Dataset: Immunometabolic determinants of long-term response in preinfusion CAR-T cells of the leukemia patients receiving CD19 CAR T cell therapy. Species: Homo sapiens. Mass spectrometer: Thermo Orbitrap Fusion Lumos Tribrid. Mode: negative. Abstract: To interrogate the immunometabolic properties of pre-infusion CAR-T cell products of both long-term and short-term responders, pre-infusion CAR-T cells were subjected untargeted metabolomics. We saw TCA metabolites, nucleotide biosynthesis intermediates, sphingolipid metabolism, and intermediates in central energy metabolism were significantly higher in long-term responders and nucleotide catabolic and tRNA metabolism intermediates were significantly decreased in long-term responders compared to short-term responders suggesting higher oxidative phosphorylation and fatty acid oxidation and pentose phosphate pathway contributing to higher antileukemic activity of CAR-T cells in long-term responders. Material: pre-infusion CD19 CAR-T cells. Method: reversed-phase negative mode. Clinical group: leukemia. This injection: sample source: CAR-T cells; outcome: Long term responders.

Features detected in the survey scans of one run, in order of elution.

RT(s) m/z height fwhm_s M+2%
500 493.031 1.8e5 49 -
500 478.996 1.7e5 57 -
500 450.984 1.5e5 27 -
500 480.993 1.5e5 50 -
500 575.016 1.5e5 27 -
500 503.035 1.3e5 51 -
500 597.057 1.1e5 43 -
500 497.043 1.1e5 22 -
500 471.046 1.0e5 23 -
500 404.981 9.4e4 36 -
500 485.043 9.3e4 27 -
501 376.986 2.1e5 31 -
501 885.553 7.1e4 5 -
501 438.984 1.1e5 28 -
501 474.983 9.5e4 21 -
502 467.015 3.4e5 54 -
502 437.005 3.1e5 35 -
502 451.021 2.8e5 38 -
502 449.006 2.8e5 74 -
502 485.005 2.7e5 50 -
502 428.999 2.7e5 56 -
502 479.015 2.5e5 44 -
502 497.006 2.4e5 46 -
502 476.999 2.3e5 43 -
502 511.021 2.2e5 47 -
502 531.028 2.2e5 40 -
502 495.029 2.1e5 70 -
502 521.006 2.1e5 51 -
502 527.015 2.1e5 48 -
502 517.032 2.0e5 53 -
502 491.035 1.9e5 41 -
502 513.037 1.8e5 32 -
502 434.990 1.8e5 49 -
502 525.000 1.7e5 32 -
502 563.016 1.5e5 30 -
502 458.990 1.5e5 54 -
502 525.038 1.4e5 42 -
502 593.045 1.4e5 53 -
502 202.133 1.4e5 13 -
502 589.032 1.3e5 24 -
502 581.045 1.2e5 57 -
502 595.022 1.1e5 58 -
502 481.050 1.1e5 53 -
502 527.053 1.0e5 40 -
502 505.051 9.7e4 16 -
502 459.046 9.5e4 32 -
502 118.925 9.2e4 18 -
502 530.990 9.1e4 33 -
502 122.025 6.3e4 7 -
502 515.016 2.5e5 81 -
502 501.037 2.5e5 60 -
502 561.018 1.7e5 35 -
502 565.050 1.6e5 49 -
502 527.035 1.5e5 67 -
502 489.037 1.4e5 49 -
502 571.041 1.3e5 33 -
502 494.990 1.1e5 42 -
502 516.994 1.1e5 57 -
502 619.022 1.0e5 5 -
502 603.049 9.9e4 3 -
502 484.987 7.7e4 7 -
502 116.996 6.9e4 4 -
502 517.049 6.9e4 14 -
503 285.208 2.3e5 3 -
503 511.041 1.9e5 45 -
503 454.996 1.8e5 48 -
503 523.022 1.7e5 55 -
503 514.996 1.4e5 42 -
503 523.041 1.2e5 40 -
503 492.993 1.2e5 49 -
503 607.022 1.1e5 5 -
503 555.047 9.8e4 26 -
503 127.015 8.6e4 5 -
503 625.052 7.8e4 3 -
504 444.993 2.2e5 37 -
504 533.043 2.0e5 46 -
504 553.013 1.8e5 33 -
504 499.041 1.8e5 43 -
504 515.034 1.4e5 40 -
504 549.038 1.4e5 54 -
504 565.032 9.4e4 24 -
504 344.980 8.9e4 13 -
504 250.995 7.7e4 5 -
504 468.993 2.0e5 54 -
504 543.028 1.5e5 50 -
504 535.041 1.3e5 21 -
504 525.056 1.1e5 20 -
504 571.002 1.1e5 38 -
504 806.585 8.2e4 5 -
504 154.993 7.7e4 3 -
505 464.999 2.7e5 38 -
505 515.053 1.5e5 38 -
505 538.996 1.2e5 47 -
505 605.025 1.0e5 25 -
505 693.038 8.1e4 5 -
506 253.084 2.5e5 3 -
506 545.006 1.9e5 40 -
506 470.990 1.7e5 37 -
506 545.044 1.3e5 30 -
506 121.045 1.3e5 238 -
506 542.990 7.5e4 5 -
506 469.012 2.6e5 42 -
506 513.019 2.4e5 63 -
506 491.015 2.4e5 46 -
506 529.012 2.2e5 41 -
506 507.009 1.9e5 50 -
506 505.032 1.5e5 34 -
506 559.002 1.4e5 43 -
506 473.044 1.3e5 47 -
506 591.029 1.2e5 53 -
506 496.988 1.0e5 12 -
507 501.019 2.0e5 43 -
507 519.009 1.5e5 35 -
507 661.032 1.1e5 9 -
507 623.036 8.8e4 11 -
508 808.313 2.8e5 8 -
508 481.013 2.3e5 82 -
508 557.044 1.0e5 5 -
508 532.986 8.7e4 12 -
508 725.046 8.1e4 5 -
508 353.024 7.5e4 10 -
508 231.932 3.1e5 22 -
508 187.942 1.3e5 8 -
508 607.022 1.2e5 35 -
508 573.038 1.2e5 36 -
508 593.025 1.1e5 30 -
508 325.185 1.0e5 89 -
508 627.029 8.2e4 5 -
509 547.022 2.7e5 53 -
509 549.018 2.4e5 34 -
509 459.009 2.4e5 45 -
509 463.022 2.4e5 89 -
509 517.012 2.3e5 51 -
509 466.996 2.3e5 47 -
509 489.019 2.2e5 41 -
509 475.002 2.1e5 51 -
509 559.022 1.6e5 43 -
509 531.047 1.6e5 33 -
509 585.019 1.5e5 33 -
509 611.036 1.5e5 22 -
509 557.006 1.4e5 34 -
509 173.926 1.4e5 87 -
509 526.996 1.3e5 38 -
509 599.036 1.3e5 27 -
509 506.990 1.3e5 42 -
509 575.055 1.2e5 45 -
509 241.011 1.0e5 9 -
509 416.982 9.5e4 10 -
509 550.996 9.3e4 46 -
509 635.015 9.3e4 13 -
509 269.003 9.2e4 4 -
509 166.994 8.4e4 10 -
509 486.984 8.3e4 14 -
509 188.998 7.9e4 7 -
509 415.039 7.7e4 6 -
509 331.020 7.5e4 4 -
509 483.009 3.0e5 84 -
509 202.025 2.8e5 4 -
509 519.027 2.6e5 77 -
509 505.012 2.6e5 78 -
509 495.009 2.5e5 61 -
509 551.034 2.4e5 49 -
509 569.024 2.2e5 54 -
509 487.003 1.9e5 55 -
509 539.016 1.8e5 38 -
509 523.002 1.8e5 42 -
509 555.008 1.6e5 42 -
509 533.024 1.6e5 43 -
509 543.047 1.5e5 45 -
509 567.009 1.5e5 44 -
509 436.987 1.5e5 54 -
509 643.043 1.3e5 15 -
509 573.019 1.3e5 34 -
509 390.984 1.2e5 53 -
509 747.568 1.2e5 34 -
509 319.019 8.5e4 3 -
509 665.042 8.4e4 5 -
509 627.049 8.0e4 6 -
509 625.052 7.5e4 7 -
510 603.050 7.7e4 6 -
512 621.019 1.3e5 4 -
512 118.925 1.1e5 73 -
512 536.999 1.0e5 48 -
512 126.905 7.0e4 6 -
512 161.046 7.0e4 19 -
512 130.993 5.9e4 8 -
512 440.999 3.0e5 84 -
512 581.025 1.6e5 41 -
512 547.003 1.5e5 31 -
512 555.029 1.5e5 34 -
512 426.984 1.1e5 55 -
512 129.937 1.1e5 64 -
512 585.038 9.4e4 11 -
512 194.925 8.9e4 23 -
512 428.981 7.9e4 9 -
512 574.996 7.7e4 4 -
512 553.050 7.6e4 5 -
513 201.072 2.6e5 6 -
513 808.287 2.5e5 3 -
513 192.930 2.1e5 72 -
513 482.990 2.0e5 27 -
513 557.025 1.9e5 59 -
513 524.280 1.6e5 2 -
513 595.003 1.2e5 10 -
513 548.999 1.1e5 39 -
513 472.987 1.0e5 45 -
513 520.986 9.4e4 32 -
513 557.044 8.9e4 8 -
513 563.054 8.9e4 20 -
513 484.987 8.5e4 39 -
513 319.020 8.3e4 44 -
513 552.992 7.6e4 8 -
514 215.166 8.7e4 3 -
514 498.984 8.5e4 7 -
514 490.996 2.0e5 38 -
514 535.002 1.5e5 46 -
514 562.996 1.0e5 45 -
514 679.023 9.3e4 23 -
514 625.031 8.3e4 6 -
515 202.118 2.9e5 6 -
515 499.003 2.2e5 51 -
515 577.032 1.8e5 13 -
515 201.908 1.7e5 4 -
515 229.181 1.4e5 9 -
515 609.018 1.3e5 36 -
515 199.025 1.2e5 4 -
515 615.008 1.0e5 7 -
515 611.014 1.0e5 24 -
515 541.051 9.9e4 4 -
515 647.054 9.7e4 7 -
515 496.987 9.0e4 39 -
515 542.990 8.3e4 4 -
515 503.053 8.0e4 6 -
515 565.031 7.9e4 4 -
515 327.007 7.2e4 10 -
516 250.995 8.2e4 3 -
516 627.008 6.6e4 4 -
517 500.279 2.2e5 3 -
517 277.145 1.2e5 3 -
517 241.011 8.4e4 5 -
517 629.063 7.5e4 8 -
517 623.015 8.2e4 6 -
517 190.994 6.1e4 7 -
518 599.015 1.2e5 41 -
518 201.999 2.7e5 5 -
518 683.034 9.7e4 17 -
518 235.000 8.9e4 6 -
518 645.039 8.8e4 6 -
518 212.998 8.3e4 4 -
519 256.985 6.5e4 6 -
519 192.990 6.1e4 5 -
519 595.041 9.5e4 10 -
519 242.987 6.0e4 5 -
520 111.020 6.9e4 4 -
520 127.015 6.8e4 9 -
521 605.045 6.9e4 9 -
521 486.984 6.8e4 20 -
521 571.022 1.6e5 33 -
521 633.038 1.2e5 52 -
521 617.025 1.2e5 14 -
521 589.012 1.2e5 29 -
521 641.025 1.1e5 15 -
521 575.035 1.1e5 32 -
521 715.041 1.0e5 5 -
521 579.066 1.0e5 24 -
521 307.019 7.8e4 6 -
521 255.006 6.0e4 7 -
521 596.998 5.8e4 5 -
522 831.597 2.1e5 21 -
522 829.581 2.0e5 13 -
522 531.009 1.8e5 49 -
522 601.031 1.7e5 56 -
522 629.025 1.3e5 43 -
522 553.031 1.2e5 43 -
522 852.578 1.1e5 29 -
522 613.031 1.1e5 26 -
522 589.032 1.1e5 24 -
522 528.993 1.0e5 39 -
522 605.005 8.9e4 24 -
522 474.983 7.9e4 17 -
522 850.562 7.5e4 8 -
522 202.123 1.8e5 17 -
522 502.996 1.8e5 35 -
522 199.022 1.3e5 7 -
522 661.033 1.2e5 25 -
522 603.009 1.2e5 21 -
522 591.008 1.2e5 30 -
522 595.002 1.0e5 16 -
522 498.984 8.9e4 3 -
522 647.054 8.8e4 4 -
522 269.004 8.6e4 5 -
522 542.990 8.3e4 8 -
522 532.986 8.2e4 7 -
522 129.020 8.0e4 32 -
522 739.061 7.3e4 5 -
522 395.033 6.2e4 6 -
522 569.045 5.7e4 3 -
523 551.015 1.3e5 55 -
523 675.049 1.0e5 25 -
523 623.035 9.4e4 25 -
523 292.984 8.5e4 6 -
523 465.056 5.6e4 8 -
524 511.003 2.0e5 59 -
524 565.012 1.9e5 46 -
524 563.034 1.9e5 37 -
524 577.012 1.4e5 42 -
524 128.036 1.3e5 281 -
524 579.008 1.3e5 28 -
524 500.279 1.3e5 2 -
524 552.992 1.1e5 25 -
524 832.605 1.1e5 30 -
524 560.999 1.1e5 36 -
524 274.995 1.0e5 9 -
524 631.021 9.2e4 29 -
524 757.050 9.0e4 2 -
524 572.999 8.9e4 29 -
524 615.009 8.6e4 16 -
524 282.982 8.5e4 15 -
524 404.981 8.1e4 35 -
524 131.035 8.1e4 53 -
524 711.064 7.7e4 6 -
524 557.044 7.5e4 6 -
524 428.981 7.4e4 10 -
524 525.056 7.3e4 6 -
524 629.062 7.3e4 6 -
524 691.022 7.2e4 5 -
524 593.005 7.1e4 6 -
524 583.041 1.7e5 56 -
524 587.015 1.5e5 51 -
524 651.029 1.4e5 11 -
524 526.295 1.4e5 2 -
524 657.058 9.7e4 8 -
524 497.061 8.2e4 3 -
524 194.925 8.2e4 16 -
524 145.051 7.7e4 61 -
524 268.986 6.8e4 4 -
524 471.046 6.3e4 5 -
525 541.013 1.6e5 52 -
525 587.035 9.6e4 6 -
525 603.029 8.9e4 18 -
526 665.044 9.1e4 12 -
526 596.998 6.4e4 12 -
527 808.286 1.6e5 10 -
527 584.999 9.5e4 36 -
527 673.031 7.5e4 5 -
527 363.026 7.1e4 4 -
527 375.026 6.9e4 6 -
527 453.036 6.3e4 6 -
527 452.981 6.0e4 7 -
527 339.201 1.8e5 22 -
527 540.993 9.9e4 29 -
527 581.005 9.4e4 32 -
527 564.992 7.4e4 30 -
528 543.009 1.9e5 56 -
528 518.990 1.0e5 24 -
528 569.005 9.9e4 5 -
528 635.015 7.7e4 3 -
528 256.985 7.3e4 5 -
528 127.015 6.5e4 4 -
529 641.025 1.0e5 16 -
529 209.003 6.7e4 6 -
529 238.995 6.1e4 6 -
529 342.983 5.9e4 4 -
529 328.986 5.5e4 3 -
530 615.047 1.1e5 57 -
530 653.025 7.0e4 6 -
530 465.036 5.6e4 5 -
531 327.255 2.8e5 3 -
531 372.144 1.6e5 37 -
531 870.551 1.4e5 25 -
531 637.011 9.4e4 9 -
531 508.987 9.1e4 27 -
531 577.051 8.3e4 19 -
531 587.036 7.1e4 14 -
531 231.006 7.0e4 4 -
531 235.000 6.1e4 3 -
532 583.002 1.1e5 36 -
532 366.984 7.4e4 10 -
532 613.053 5.7e4 4 -
532 111.020 5.5e4 5 -
532 126.905 5.5e4 5 -
533 201.681 3.0e5 2 -
533 299.013 8.2e4 39 -
533 707.054 7.1e4 11 -
533 330.983 5.8e4 6 -
533 509.043 5.7e4 6 -
533 645.038 7.0e4 5 -
533 574.996 6.5e4 5 -
533 127.015 5.3e4 6 -
533 116.996 5.2e4 6 -
534 643.042 1.1e5 28 -
534 475.039 5.1e4 4 -
535 178.291 2.7e5 3 -
535 874.492 8.2e4 11 -
535 679.024 8.1e4 3 -
535 130.993 7.7e4 10 -
535 342.983 5.7e4 7 -
535 353.024 5.7e4 8 -
535 871.553 5.4e4 6 -
535 364.985 7.8e4 28 -
